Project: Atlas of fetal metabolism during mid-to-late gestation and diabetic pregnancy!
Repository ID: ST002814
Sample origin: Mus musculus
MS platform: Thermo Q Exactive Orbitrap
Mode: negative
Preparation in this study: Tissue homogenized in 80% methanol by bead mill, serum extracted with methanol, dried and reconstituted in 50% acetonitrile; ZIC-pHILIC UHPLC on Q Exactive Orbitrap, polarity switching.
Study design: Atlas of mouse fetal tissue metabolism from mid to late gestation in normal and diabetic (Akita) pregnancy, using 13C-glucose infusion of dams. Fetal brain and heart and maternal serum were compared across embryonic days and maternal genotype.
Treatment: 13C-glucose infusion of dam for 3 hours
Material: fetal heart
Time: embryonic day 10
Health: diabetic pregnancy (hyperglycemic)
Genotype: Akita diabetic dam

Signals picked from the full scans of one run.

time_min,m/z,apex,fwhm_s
11.92,171.0294,3.6e4,21
11.92,345.1285,2.2e4,21
11.92,521.9836,1.9e4,31
11.92,485.1995,1.9e4,21
11.92,156.0661,1.7e4,344
11.92,173.0360,1.5e4,28
11.98,182.9881,9.5e4,14
11.98,184.9328,4.0e4,34
11.98,356.8982,2.7e4,97
11.98,303.0133,1.5e4,23
11.98,321.0149,1.5e4,27
11.98,307.0297,1.2e4,20
12.04,319.0639,2.5e5,20
12.04,265.0576,2.1e5,27
12.04,182.8994,1.0e5,31
12.04,287.0396,4.9e4,27
12.04,278.9211,4.0e4,121
12.04,212.0889,3.7e4,30
12.04,309.0536,3.2e4,30
12.04,371.1767,2.8e4,20
12.04,356.1869,2.7e4,23
12.04,413.1333,2.7e4,20
12.04,145.0783,2.5e4,23
12.04,433.1451,2.5e4,17
12.04,204.0149,2.4e4,17
12.04,281.0312,2.3e4,23
12.04,351.0105,2.1e4,30
12.04,196.9028,2.1e4,64
12.04,118.0500,2.1e4,148
12.04,223.0243,2.0e4,17
12.04,385.0165,1.8e4,20
12.04,305.0377,1.6e4,27
12.04,357.0277,1.6e4,23
12.04,381.2037,1.5e4,159
12.04,170.1009,1.5e4,134
12.04,397.0413,1.4e4,13
12.04,230.0760,1.4e4,20
12.04,343.0355,1.3e4,17
12.09,313.1863,2.6e5,23
12.09,185.0903,2.2e5,23
